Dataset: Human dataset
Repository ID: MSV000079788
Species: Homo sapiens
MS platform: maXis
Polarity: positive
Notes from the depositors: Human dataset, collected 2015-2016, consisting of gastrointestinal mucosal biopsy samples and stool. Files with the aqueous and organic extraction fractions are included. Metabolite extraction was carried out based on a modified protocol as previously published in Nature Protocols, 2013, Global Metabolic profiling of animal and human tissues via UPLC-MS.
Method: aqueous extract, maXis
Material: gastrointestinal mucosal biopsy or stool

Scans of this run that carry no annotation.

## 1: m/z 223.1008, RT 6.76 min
- (121.0313,0.12)
- (149.0266,1.00)
- (150.0298,0.14)

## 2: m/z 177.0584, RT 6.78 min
- (105.0777,0.05)
- (121.0314,0.43)
- (133.0365,0.04)
- (135.9416,0.05)
- (149.0265,1.00)
- (150.0287,0.15)
- (151.0512,0.05)

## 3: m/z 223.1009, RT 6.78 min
- (121.0306,0.11)
- (149.0266,1.00)
- (150.0302,0.14)

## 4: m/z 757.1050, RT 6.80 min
- (110.0710,1.00)
- (120.0803,0.95)
- (129.1023,0.87)
- (130.0651,0.22)
- (132.0815,0.17)
- (136.0759,0.61)
- (141.1021,0.25)
- (156.0759,0.16)
- (159.0910,0.52)
- (166.0603,0.24)
- (169.0967,0.19)
- (171.1112,0.25)
- (173.1268,0.21)
- (181.1048,0.20)
- (183.1125,0.18)
- (185.0907,0.19)
- (185.1632,0.53)
- (187.1435,0.21)
- (192.0768,0.22)
- (201.1223,0.17)
- (209.1009,0.33)
- (212.1036,0.22)
- (213.0854,0.29)
- (213.1607,0.22)
- (226.1188,0.20)
- (237.1325,0.38)
- (240.1342,0.23)
- (266.1574,0.19)
- (284.1227,0.39)
- (286.1381,0.16)
- (298.1392,0.16)
- (310.1761,0.16)
- (350.2179,0.18)
- (373.1787,0.16)
- (467.1846,0.18)
- (654.3599,0.16)

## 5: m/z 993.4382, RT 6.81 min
- (110.0722,0.72)
- (119.0476,0.26)
- (120.0798,0.95)
- (129.1012,0.74)
- (136.0762,1.00)
- (156.0764,0.42)
- (159.0918,0.71)
- (171.0721,0.31)
- (173.0920,0.31)
- (183.1482,0.25)
- (185.1272,0.37)
- (186.1247,0.31)
- (187.0865,0.23)
- (201.0863,0.29)
- (209.1010,0.27)
- (212.1035,0.24)
- (213.0840,0.84)
- (223.1487,0.24)
- (235.1088,0.25)
- (237.1355,0.44)
- (258.1408,0.28)
- (266.1268,0.24)
- (284.1237,0.49)
- (298.1377,0.25)
- (328.1445,0.26)
- (328.1678,0.27)
- (337.1831,0.30)
- (350.2154,0.66)
- (451.2563,0.33)
- (472.2455,0.25)
- (473.2699,0.24)
- (554.3354,0.23)
- (567.2949,0.24)
- (577.3277,0.23)
- (806.4058,0.27)
- (812.1204,0.24)

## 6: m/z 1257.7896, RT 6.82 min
- (104.0532,0.31)
- (110.0713,0.28)
- (120.0805,0.44)
- (121.0839,0.21)
- (129.1023,1.00)
- (132.1003,0.21)
- (136.0755,0.65)
- (141.1001,0.22)
- (143.1168,0.36)
- (157.0977,0.21)
- (185.1292,0.32)
- (185.1691,0.30)
- (186.1222,0.29)
- (189.1230,0.24)
- (201.1206,0.28)
- (204.0816,0.31)
- (212.1369,0.20)
- (213.1600,0.24)
- (217.0821,0.20)
- (219.1065,0.21)
- (249.1222,0.21)
- (251.2130,0.22)
- (258.1110,0.21)
- (302.2097,0.27)
- (631.8758,0.23)
- (649.8346,0.25)
- (654.8388,0.21)
- (655.8428,0.23)
- (656.3313,0.35)
- (656.5850,0.34)
- (677.6086,0.27)
- (780.7350,0.24)
- (875.4564,0.29)
- (913.1566,0.22)
- (950.8415,0.22)
- (1245.7399,0.21)

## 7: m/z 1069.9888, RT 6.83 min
- (110.0716,0.96)
- (120.0804,0.47)
- (129.1010,0.89)
- (130.1053,0.22)
- (136.0760,0.31)
- (157.0972,0.16)
- (159.0901,0.36)
- (166.0597,0.16)
- (185.1636,1.00)
- (186.0853,0.21)
- (186.1635,0.17)
- (201.1213,0.18)
- (209.1024,0.32)
- (212.1029,0.21)
- (212.1456,0.18)
- (213.1594,0.61)
- (216.1337,0.20)
- (237.1317,0.43)
- (251.1492,0.17)
- (256.1327,0.19)
- (270.1416,0.22)
- (283.1392,0.19)
- (284.1208,0.22)
- (298.1392,0.28)
- (300.1896,0.19)
- (310.1725,0.24)
- (397.2074,0.19)
- (546.2628,0.19)
- (611.3359,0.21)
- (613.3433,0.18)
- (763.4188,0.18)
- (763.7384,0.18)
- (804.4192,0.18)
- (821.4666,0.19)
- (900.4795,0.16)
- (961.1910,0.17)

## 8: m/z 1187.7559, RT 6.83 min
- (110.0713,0.79)
- (120.0812,0.70)
- (129.0617,0.28)
- (129.1041,1.00)
- (136.0741,0.95)
- (141.0694,0.31)
- (158.1404,0.28)
- (159.0723,0.32)
- (169.0943,0.26)
- (170.0941,0.26)
- (173.0904,0.25)
- (183.0744,0.27)
- (185.1639,0.49)
- (198.1253,0.27)
- (216.1320,0.28)
- (219.1120,0.28)
- (226.1206,0.39)
- (237.1327,0.32)
- (266.1595,0.31)
- (284.1223,0.62)
- (330.1594,0.29)
- (352.0509,0.30)
- (457.1979,0.26)
- (467.1847,0.29)
- (517.2665,0.24)
- (521.3086,0.24)
- (569.2798,0.31)
- (652.3198,0.24)
- (656.3348,0.32)
- (656.5900,0.28)
- (656.8868,0.25)
- (681.7654,0.26)
- (684.8519,0.30)
- (748.0551,0.26)
- (752.4136,0.24)
- (1089.5630,0.27)

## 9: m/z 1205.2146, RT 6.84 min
- (91.0516,0.23)
- (110.0717,0.46)
- (115.0887,0.24)
- (120.0797,1.00)
- (129.1022,0.82)
- (132.1039,0.30)
- (136.0748,0.50)
- (137.0782,0.21)
- (141.1032,0.35)
- (173.1359,0.23)
- (183.1456,0.26)
- (185.1661,0.42)
- (197.1657,0.24)
- (198.0900,0.21)
- (201.1225,0.32)
- (202.0967,0.22)
- (203.1037,0.21)
- (215.1372,0.22)
- (219.1122,0.48)
- (245.0736,0.22)
- (258.1089,0.30)
- (266.1627,0.25)
- (284.1245,0.32)
- (324.1256,0.21)
- (339.1920,0.21)
- (371.1571,0.25)
- (585.3014,0.22)
- (633.1755,0.23)
- (656.3450,0.24)
- (656.5764,0.26)
- (656.8541,0.21)
- (677.6197,0.23)
- (709.0477,0.26)
- (841.7443,0.24)
- (950.9395,0.25)
- (1132.9832,0.21)

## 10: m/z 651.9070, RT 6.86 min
- (110.0716,1.00)
- (120.0801,0.67)
- (129.1023,0.57)
- (131.0836,0.15)
- (136.0791,0.15)
- (141.1018,0.45)
- (157.1316,0.15)
- (159.1142,0.16)
- (169.0967,0.34)
- (169.1327,0.19)
- (171.1094,0.16)
- (173.1294,0.25)
- (181.1089,0.27)
- (185.0924,0.15)
- (185.1270,0.16)
- (185.1638,0.20)
- (207.1116,0.19)
- (209.1016,0.44)
- (212.1018,0.22)
- (216.0973,0.15)
- (216.1350,0.23)
- (225.1465,0.15)
- (226.1190,0.16)
- (235.1157,0.18)
- (238.1175,0.25)
- (241.0741,0.19)
- (251.1494,0.16)
- (258.1090,0.15)
- (266.1243,0.15)
- (270.1432,0.20)
- (280.1373,0.21)
- (425.2057,0.15)
- (428.2512,0.16)
- (476.2483,0.16)
- (497.2083,0.26)
- (498.2582,0.16)

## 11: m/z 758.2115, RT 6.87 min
- (101.0682,0.13)
- (110.0716,1.00)
- (111.0741,0.17)
- (120.0807,0.66)
- (129.1030,0.79)
- (131.0810,0.12)
- (136.0752,0.56)
- (159.0901,0.33)
- (166.0605,0.22)
- (169.0964,0.18)
- (173.0905,0.17)
- (173.1272,0.13)
- (181.1035,0.14)
- (183.1135,0.16)
- (185.0884,0.12)
- (185.1634,0.27)
- (186.0877,0.14)
- (186.1240,0.21)
- (187.0712,0.27)
- (192.0776,0.12)
- (207.1132,0.13)
- (209.1028,0.26)
- (212.1034,0.13)
- (214.1196,0.12)
- (216.0977,0.13)
- (230.0775,0.17)
- (237.1303,0.19)
- (238.1208,0.21)
- (299.1689,0.16)
- (355.1967,0.13)
- (372.2030,0.12)
- (428.2439,0.20)
- (467.1929,0.14)
- (498.2551,0.17)
- (538.2266,0.16)
- (538.2978,0.13)

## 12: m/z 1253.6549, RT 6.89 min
- (102.0536,0.18)
- (110.0703,0.73)
- (120.0795,1.00)
- (129.1006,0.52)
- (136.0779,0.26)
- (137.0740,0.17)
- (159.0900,0.21)
- (167.0840,0.17)
- (185.1633,0.35)
- (198.1238,0.19)
- (204.0797,0.21)
- (205.0976,0.17)
- (211.1438,0.18)
- (213.1612,0.22)
- (219.1136,0.18)
- (226.1144,0.21)
- (229.1017,0.18)
- (237.1317,0.23)
- (284.1217,0.49)
- (324.1281,0.18)
- (350.2192,0.18)
- (363.1708,0.17)
- (516.2516,0.17)
- (593.0678,0.17)
- (631.8163,0.20)
- (632.3661,0.18)
- (649.3538,0.24)
- (650.0956,0.19)
- (656.3527,0.21)
- (684.8614,0.21)
- (685.1016,0.19)
- (687.1549,0.18)
- (846.4353,0.22)
- (875.1097,0.18)
- (875.4626,0.20)
- (1165.9177,0.17)
